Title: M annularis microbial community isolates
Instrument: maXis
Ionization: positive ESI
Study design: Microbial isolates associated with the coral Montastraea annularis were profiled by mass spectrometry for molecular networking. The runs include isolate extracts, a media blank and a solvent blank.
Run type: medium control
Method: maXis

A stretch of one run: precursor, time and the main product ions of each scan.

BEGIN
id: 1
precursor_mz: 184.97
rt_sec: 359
mass/charge	rel. int.
124.97	1.000
133.98	0.855
125.99	0.670
144.00	0.547
142.99	0.493
136.95	0.421
166.96	0.394
184.97	0.375
114.95	0.344
147.97	0.299
115.97	0.290
162.01	0.285
135.98	0.276
101.90	0.267
END

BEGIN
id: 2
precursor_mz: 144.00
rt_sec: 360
mass/charge	rel. int.
133.98	1.000
121.97	0.674
103.96	0.663
115.97	0.651
123.97	0.651
124.05	0.604
131.96	0.604
138.96	0.582
121.98	0.570
100.11	0.546
126.66	0.546
104.01	0.512
126.00	0.500
135.94	0.465
END

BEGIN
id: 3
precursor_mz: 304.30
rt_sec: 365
mass/charge	rel. int.
213.25	1.000
263.91	0.957
247.93	0.688
295.93	0.613
259.91	0.591
270.51	0.559
108.63	0.538
265.91	0.538
267.93	0.538
212.92	0.527
245.89	0.527
275.03	0.527
268.92	0.505
304.30	0.505
END

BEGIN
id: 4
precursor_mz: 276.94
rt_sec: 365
mass/charge	rel. int.
234.95	1.000
198.93	0.470
216.94	0.260
235.95	0.227
134.94	0.199
217.94	0.188
252.97	0.182
209.99	0.155
162.93	0.152
144.00	0.144
159.08	0.141
253.00	0.141
243.93	0.138
258.97	0.138
END

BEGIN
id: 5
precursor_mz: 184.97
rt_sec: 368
mass/charge	rel. int.
144.00	1.000
125.99	0.756
133.98	0.756
174.99	0.678
124.97	0.626
163.97	0.583
164.49	0.504
134.49	0.443
120.96	0.435
131.98	0.435
95.61	0.417
117.96	0.417
142.98	0.409
134.95	0.383
END

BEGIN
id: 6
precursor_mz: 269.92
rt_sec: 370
mass/charge	rel. int.
260.92	1.000
219.92	0.563
173.93	0.513
205.47	0.504
269.93	0.462
228.90	0.454
212.91	0.412
220.92	0.412
231.02	0.403
180.92	0.395
244.93	0.386
221.65	0.370
164.04	0.361
251.91	0.344
END

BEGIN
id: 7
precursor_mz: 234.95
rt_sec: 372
mass/charge	rel. int.
234.95	1.000
191.94	0.658
187.95	0.553
217.95	0.546
214.92	0.528
235.00	0.528
198.93	0.522
216.94	0.522
223.46	0.422
213.96	0.348
201.47	0.329
176.94	0.323
213.92	0.323
182.59	0.317
END

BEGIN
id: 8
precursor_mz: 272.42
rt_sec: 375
mass/charge	rel. int.
214.92	1.000
242.92	0.794
234.95	0.722
230.03	0.629
194.44	0.619
239.94	0.598
234.15	0.587
243.40	0.577
220.83	0.557
231.93	0.546
248.21	0.546
257.00	0.546
270.21	0.546
127.11	0.536
END

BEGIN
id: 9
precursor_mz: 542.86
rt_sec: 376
mass/charge	rel. int.
507.49	1.000
465.88	0.859
456.77	0.696
480.48	0.674
508.50	0.663
399.82	0.630
430.86	0.620
429.85	0.543
480.85	0.533
497.45	0.533
498.51	0.533
473.75	0.522
493.97	0.522
542.46	0.522
END

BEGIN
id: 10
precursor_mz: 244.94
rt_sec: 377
mass/charge	rel. int.
201.14	1.000
231.43	0.721
194.91	0.586
240.94	0.567
185.13	0.558
203.02	0.558
203.14	0.539
224.94	0.519
244.95	0.510
212.14	0.500
212.92	0.500
210.45	0.490
232.92	0.490
196.42	0.481
END

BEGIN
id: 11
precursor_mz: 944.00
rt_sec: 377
mass/charge	rel. int.
943.99	1.000
670.62	0.308
677.18	0.297
712.83	0.231
944.18	0.231
908.83	0.210
910.60	0.190
800.66	0.169
817.71	0.149
883.59	0.149
826.12	0.144
506.82	0.123
943.74	0.118
745.73	0.103
END

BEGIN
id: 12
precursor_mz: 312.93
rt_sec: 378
mass/charge	rel. int.
276.91	1.000
290.90	0.631
273.40	0.413
291.56	0.381
281.44	0.369
291.40	0.363
186.93	0.356
278.92	0.344
149.02	0.337
300.89	0.337
244.91	0.331
285.56	0.325
258.90	0.306
313.32	0.294
END

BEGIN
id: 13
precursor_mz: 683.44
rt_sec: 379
mass/charge	rel. int.
683.44	1.000
663.20	0.439
118.22	0.394
612.85	0.394
541.74	0.386
624.79	0.386
561.15	0.379
609.85	0.371
660.68	0.371
648.86	0.326
650.03	0.326
184.11	0.311
624.75	0.311
586.75	0.273
END

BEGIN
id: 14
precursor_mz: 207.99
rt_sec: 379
mass/charge	rel. int.
184.97	1.000
168.96	0.503
196.03	0.461
184.94	0.433
206.48	0.397
180.97	0.383
187.97	0.376
175.96	0.362
120.95	0.347
125.98	0.333
199.43	0.333
161.95	0.326
166.95	0.326
193.97	0.319
END

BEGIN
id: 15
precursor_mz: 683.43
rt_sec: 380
mass/charge	rel. int.
683.43	1.000
496.31	0.489
598.50	0.475
598.75	0.376
626.78	0.312
545.78	0.291
664.22	0.284
629.76	0.270
598.23	0.262
632.71	0.262
648.95	0.248
683.30	0.248
289.15	0.241
494.08	0.241
END

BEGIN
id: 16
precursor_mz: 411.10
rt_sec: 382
mass/charge	rel. int.
411.09	1.000
411.05	0.261
328.90	0.256
378.87	0.256
322.88	0.251
374.36	0.246
375.45	0.246
355.88	0.241
371.88	0.236
380.84	0.236
323.17	0.232
331.11	0.232
292.82	0.222
343.18	0.222
END

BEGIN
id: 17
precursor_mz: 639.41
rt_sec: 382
mass/charge	rel. int.
639.40	1.000
521.76	0.184
593.76	0.178
637.36	0.175
528.29	0.156
560.77	0.153
495.74	0.150
448.86	0.147
508.32	0.147
385.16	0.144
544.12	0.144
586.78	0.135
516.79	0.132
620.13	0.132
END

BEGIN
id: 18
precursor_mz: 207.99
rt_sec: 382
mass/charge	rel. int.
166.96	1.000
156.97	0.982
184.97	0.964
174.99	0.709
174.95	0.555
178.45	0.518
148.94	0.482
199.10	0.464
157.94	0.446
97.99	0.400
192.79	0.391
125.99	0.382
140.93	0.382
185.98	0.364
END

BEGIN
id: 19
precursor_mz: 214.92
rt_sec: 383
mass/charge	rel. int.
191.94	1.000
155.91	0.433
200.95	0.408
112.44	0.401
157.57	0.395
201.45	0.376
202.95	0.369
199.00	0.357
201.14	0.318
209.96	0.318
187.95	0.312
126.62	0.306
213.15	0.299
179.99	0.287
END

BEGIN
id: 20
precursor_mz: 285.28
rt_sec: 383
mass/charge	rel. int.
269.92	1.000
261.91	0.866
244.94	0.752
96.22	0.639
222.91	0.639
244.41	0.629
230.94	0.598
229.22	0.587
278.13	0.587
270.43	0.577
284.90	0.546
216.39	0.516
235.40	0.516
243.07	0.516
END

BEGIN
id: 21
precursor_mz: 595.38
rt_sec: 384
mass/charge	rel. int.
595.38	1.000
588.29	0.233
503.83	0.229
498.32	0.217
112.99	0.213
533.98	0.213
548.76	0.206
536.76	0.186
561.70	0.186
542.71	0.182
412.90	0.166
520.78	0.166
558.75	0.166
592.13	0.166
END

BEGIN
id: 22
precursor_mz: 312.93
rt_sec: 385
mass/charge	rel. int.
276.91	1.000
312.93	0.734
294.92	0.518
276.24	0.453
224.91	0.410
289.43	0.403
257.91	0.367
268.93	0.367
234.91	0.360
275.58	0.360
272.39	0.345
278.42	0.338
269.92	0.331
251.19	0.317
END

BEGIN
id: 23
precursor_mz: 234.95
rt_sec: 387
mass/charge	rel. int.
234.95	1.000
212.96	0.580
216.95	0.506
125.94	0.347
204.94	0.341
147.91	0.335
200.95	0.335
105.35	0.318
134.95	0.312
184.82	0.312
223.93	0.312
182.94	0.307
230.93	0.295
174.99	0.290
END

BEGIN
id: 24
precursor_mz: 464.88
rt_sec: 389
mass/charge	rel. int.
463.30	1.000
446.87	0.342
411.34	0.287
315.35	0.277
363.94	0.277
347.91	0.262
405.86	0.262
437.19	0.257
321.19	0.238
359.88	0.238
408.34	0.238
418.03	0.238
175.06	0.233
342.86	0.233
END

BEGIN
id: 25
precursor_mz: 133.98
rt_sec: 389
mass/charge	rel. int.
133.98	1.000
124.97	0.930
97.96	0.610
120.08	0.390
134.12	0.350
116.93	0.290
END

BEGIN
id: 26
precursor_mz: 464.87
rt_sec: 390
mass/charge	rel. int.
463.30	1.000
270.38	0.245
359.81	0.232
427.84	0.232
258.89	0.227
443.23	0.223
436.01	0.219
452.77	0.219
345.84	0.206
437.20	0.202
397.36	0.197
343.81	0.193
429.34	0.189
372.09	0.180
END

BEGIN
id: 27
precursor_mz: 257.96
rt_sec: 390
mass/charge	rel. int.
234.95	1.000
236.95	0.715
252.95	0.553
186.92	0.335
216.93	0.313
163.40	0.291
206.41	0.291
226.44	0.274
253.95	0.268
257.96	0.268
208.95	0.262
230.93	0.262
215.62	0.251
233.42	0.251
END

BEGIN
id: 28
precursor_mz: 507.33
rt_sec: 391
mass/charge	rel. int.
507.33	1.000
353.13	0.193
421.22	0.188
463.81	0.157
435.26	0.152
139.08	0.144
339.89	0.144
217.91	0.141
292.90	0.141
115.03	0.138
424.14	0.138
507.24	0.135
414.86	0.133
457.47	0.130
END

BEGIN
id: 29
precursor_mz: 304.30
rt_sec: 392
mass/charge	rel. int.
245.89	1.000
263.92	0.581
231.91	0.547
304.31	0.539
237.89	0.530
293.96	0.521
221.91	0.487
283.58	0.479
215.89	0.470
239.89	0.436
258.92	0.427
269.92	0.419
283.91	0.419
147.12	0.402
END

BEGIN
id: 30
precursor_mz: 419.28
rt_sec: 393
mass/charge	rel. int.
419.28	1.000
222.91	0.283
334.24	0.274
175.85	0.265
377.30	0.265
401.00	0.261
365.87	0.234
372.35	0.230
320.40	0.221
350.41	0.221
135.69	0.217
389.67	0.212
221.88	0.199
322.90	0.199
END

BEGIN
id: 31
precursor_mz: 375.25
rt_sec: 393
mass/charge	rel. int.
375.25	1.000
354.88	0.740
368.75	0.677
281.90	0.656
347.95	0.583
246.91	0.542
266.92	0.542
316.89	0.521
277.22	0.510
336.20	0.500
282.17	0.490
311.18	0.490
319.87	0.490
320.86	0.469
END

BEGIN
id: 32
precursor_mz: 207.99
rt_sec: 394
mass/charge	rel. int.
184.97	1.000
138.97	0.991
175.96	0.945
177.14	0.582
146.43	0.563
165.94	0.555
145.07	0.545
159.98	0.518
170.02	0.500
134.07	0.482
203.95	0.446
125.99	0.436
144.01	0.436
192.44	0.436
END

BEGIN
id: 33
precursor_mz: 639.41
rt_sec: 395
mass/charge	rel. int.
639.41	1.000
494.64	0.829
470.81	0.549
412.86	0.541
584.27	0.532
573.75	0.504
370.88	0.496
429.86	0.469
395.86	0.441
548.77	0.423
412.29	0.414
368.28	0.387
561.37	0.387
428.85	0.369
END

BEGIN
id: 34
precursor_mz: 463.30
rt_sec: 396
mass/charge	rel. int.
463.30	1.000
403.14	0.497
423.48	0.427
396.80	0.407
425.15	0.400
399.31	0.386
301.91	0.379
377.86	0.379
441.82	0.372
337.16	0.365
359.87	0.345
372.85	0.338
299.91	0.331
320.88	0.331
END

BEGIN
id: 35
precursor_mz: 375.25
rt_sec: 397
mass/charge	rel. int.
375.25	1.000
354.89	0.552
294.37	0.441
281.99	0.406
256.93	0.378
155.30	0.371
355.90	0.371
224.90	0.364
233.92	0.350
313.20	0.350
258.94	0.343
272.97	0.336
304.89	0.329
299.91	0.322
END

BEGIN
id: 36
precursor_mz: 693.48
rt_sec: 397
mass/charge	rel. int.
693.48	1.000
624.19	0.563
505.95	0.518
575.42	0.500
412.85	0.482
479.21	0.446
507.32	0.427
556.12	0.427
558.78	0.427
512.18	0.409
639.24	0.400
177.12	0.364
551.93	0.364
675.05	0.364
END

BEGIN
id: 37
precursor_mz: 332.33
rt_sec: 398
mass/charge	rel. int.
332.33	1.000
245.40	0.820
300.91	0.820
233.42	0.782
290.57	0.782
210.87	0.769
276.91	0.756
311.55	0.718
193.95	0.680
269.91	0.667
291.08	0.667
143.86	0.654
281.40	0.654
307.89	0.654
END

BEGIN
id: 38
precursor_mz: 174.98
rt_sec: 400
mass/charge	rel. int.
156.96	1.000
174.97	0.650
163.96	0.428
134.48	0.325
136.95	0.305
170.96	0.301
143.95	0.296
159.99	0.271
106.99	0.261
122.95	0.261
115.97	0.246
147.44	0.246
175.00	0.246
136.00	0.241
END

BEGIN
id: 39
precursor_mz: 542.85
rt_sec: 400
mass/charge	rel. int.
499.01	1.000
510.00	0.883
498.49	0.815
489.50	0.612
444.87	0.505
291.49	0.485
482.81	0.485
503.30	0.456
219.10	0.447
457.85	0.437
499.06	0.437
507.50	0.437
508.00	0.437
329.97	0.427
END

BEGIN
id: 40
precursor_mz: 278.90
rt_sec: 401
mass/charge	rel. int.
236.95	1.000
198.96	0.961
182.94	0.625
270.05	0.606
265.41	0.596
254.95	0.577
276.95	0.577
204.91	0.539
244.92	0.529
237.95	0.510
180.95	0.500
261.93	0.500
208.93	0.490
235.95	0.490
END

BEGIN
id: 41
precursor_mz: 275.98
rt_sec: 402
mass/charge	rel. int.
234.95	1.000
252.96	0.391
198.93	0.382
257.97	0.361
236.95	0.260
178.94	0.214
227.60	0.208
216.94	0.205
265.90	0.187
269.44	0.187
261.77	0.183
259.91	0.165
248.94	0.159
200.94	0.153
END

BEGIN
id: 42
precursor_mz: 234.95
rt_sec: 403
mass/charge	rel. int.
234.95	1.000
200.95	0.800
223.95	0.600
223.15	0.574
191.94	0.565
212.96	0.548
170.35	0.539
201.44	0.539
162.97	0.513
194.96	0.513
185.94	0.496
234.98	0.496
184.95	0.487
155.04	0.461
END

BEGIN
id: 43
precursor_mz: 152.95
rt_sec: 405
mass/charge	rel. int.
134.94	1.000
136.52	0.576
128.98	0.554
110.97	0.489
113.94	0.489
111.08	0.478
152.95	0.478
114.05	0.446
117.54	0.391
134.96	0.359
97.99	0.337
END

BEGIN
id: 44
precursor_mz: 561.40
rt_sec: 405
mass/charge	rel. int.
561.40	1.000
430.07	0.409
466.04	0.394
488.03	0.387
488.29	0.387
481.10	0.380
537.78	0.380
306.14	0.372
484.77	0.343
350.80	0.336
423.02	0.336
477.83	0.321
559.39	0.314
502.81	0.299
END

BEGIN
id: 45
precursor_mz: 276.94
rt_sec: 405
mass/charge	rel. int.
234.95	1.000
235.95	0.769
216.94	0.566
180.95	0.544
257.97	0.527
214.93	0.483
198.96	0.445
194.91	0.406
226.94	0.335
217.95	0.308
253.92	0.297
200.95	0.291
230.93	0.286
237.92	0.280
END

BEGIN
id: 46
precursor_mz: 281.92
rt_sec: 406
mass/charge	rel. int.
270.92	1.000
208.22	0.590
242.90	0.571
255.02	0.533
262.91	0.533
221.93	0.514
260.92	0.514
261.94	0.514
270.41	0.505
232.95	0.495
216.97	0.486
242.22	0.486
269.92	0.476
218.89	0.467
END

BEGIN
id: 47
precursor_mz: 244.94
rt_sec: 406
mass/charge	rel. int.
230.93	1.000
210.95	0.504
200.95	0.450
222.93	0.450
165.92	0.442
212.92	0.434
210.42	0.411
221.93	0.411
185.90	0.403
201.98	0.395
231.94	0.388
212.96	0.364
193.40	0.349
213.92	0.349
END

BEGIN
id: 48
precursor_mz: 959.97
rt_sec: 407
mass/charge	rel. int.
959.96	1.000
785.62	0.390
898.16	0.276
256.16	0.229
636.70	0.229
859.93	0.219
867.63	0.214
536.77	0.209
881.92	0.195
835.08	0.181
764.68	0.176
899.06	0.171
774.59	0.162
786.56	0.157
END

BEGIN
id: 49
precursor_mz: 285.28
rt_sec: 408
mass/charge	rel. int.
260.91	1.000
223.10	0.455
224.89	0.409
243.92	0.409
162.00	0.394
240.95	0.394
237.99	0.371
243.24	0.371
240.92	0.364
261.49	0.356
185.91	0.348
242.90	0.348
244.94	0.348
269.92	0.348
END

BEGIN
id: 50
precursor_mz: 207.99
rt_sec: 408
mass/charge	rel. int.
156.97	1.000
184.97	0.799
166.95	0.785
162.97	0.444
139.93	0.431
163.57	0.417
193.95	0.382
125.99	0.375
200.95	0.375
109.15	0.347
183.09	0.347
175.96	0.326
140.96	0.319
194.91	0.319
END

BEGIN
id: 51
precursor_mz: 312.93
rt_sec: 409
mass/charge	rel. int.
312.93	1.000
299.90	0.504
184.95	0.496
262.92	0.459
261.42	0.430
261.94	0.430
248.38	0.415
308.88	0.415
171.72	0.400
272.40	0.400
269.90	0.393
299.59	0.378
281.41	0.370
283.01	0.363
END

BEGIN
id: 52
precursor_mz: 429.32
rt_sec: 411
mass/charge	rel. int.
429.32	1.000
214.92	0.517
355.86	0.372
330.88	0.333
320.86	0.306
325.32	0.289
314.89	0.267
327.88	0.256
136.92	0.250
319.37	0.250
368.86	0.250
364.87	0.244
382.88	0.244
384.90	0.239
END

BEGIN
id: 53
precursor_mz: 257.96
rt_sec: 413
mass/charge	rel. int.
234.95	1.000
252.95	0.557
239.97	0.476
194.93	0.452
94.87	0.427
159.92	0.419
239.91	0.419
174.93	0.403
198.93	0.403
248.93	0.403
249.93	0.403
248.43	0.395
210.02	0.387
109.10	0.363
END

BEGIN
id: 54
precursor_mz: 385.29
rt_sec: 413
mass/charge	rel. int.
385.29	1.000
311.49	0.364
298.39	0.321
351.90	0.315
311.40	0.310
193.07	0.299
258.95	0.299
273.38	0.299
329.38	0.293
355.41	0.293
346.90	0.277
319.40	0.272
368.89	0.272
376.96	0.272
END

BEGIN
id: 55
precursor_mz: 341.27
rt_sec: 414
mass/charge	rel. int.
341.27	1.000
341.36	0.335
283.56	0.314
310.40	0.314
331.38	0.292
325.48	0.287
279.90	0.277
303.37	0.261
338.90	0.255
273.13	0.239
256.89	0.223
292.90	0.218
122.97	0.213
279.15	0.202
END

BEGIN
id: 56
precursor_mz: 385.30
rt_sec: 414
mass/charge	rel. int.
385.29	1.000
174.06	0.359
318.87	0.353
287.87	0.335
372.89	0.329
271.92	0.318
255.89	0.306
336.89	0.306
350.59	0.306
362.85	0.300
224.94	0.294
292.92	0.294
319.52	0.282
328.89	0.282
END

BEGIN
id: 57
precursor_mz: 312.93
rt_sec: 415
mass/charge	rel. int.
311.27	1.000
158.93	0.755
294.92	0.604
242.90	0.585
241.90	0.557
247.89	0.547
294.94	0.519
277.42	0.509
285.41	0.509
290.90	0.509
251.91	0.500
214.91	0.481
269.94	0.462
273.89	0.462
END

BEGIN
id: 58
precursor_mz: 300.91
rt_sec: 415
mass/charge	rel. int.
260.91	1.000
269.92	0.903
282.90	0.871
190.88	0.839
257.07	0.807
293.90	0.791
194.91	0.774
245.89	0.774
248.94	0.742
136.02	0.726
281.15	0.726
212.92	0.709
234.90	0.693
263.89	0.677
END

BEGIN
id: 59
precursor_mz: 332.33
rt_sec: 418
mass/charge	rel. int.
290.90	1.000
263.88	0.648
294.92	0.648
270.44	0.637
223.93	0.615
332.33	0.604
332.67	0.604
274.08	0.593
281.90	0.593
320.41	0.583
291.92	0.539
282.39	0.505
299.93	0.505
307.91	0.505
END

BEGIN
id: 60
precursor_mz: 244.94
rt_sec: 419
mass/charge	rel. int.
222.92	1.000
191.95	0.660
212.15	0.649
213.42	0.649
107.09	0.627
177.89	0.617
231.13	0.617
221.15	0.606
240.94	0.585
231.43	0.575
230.93	0.553
200.64	0.542
176.90	0.521
194.90	0.521
END
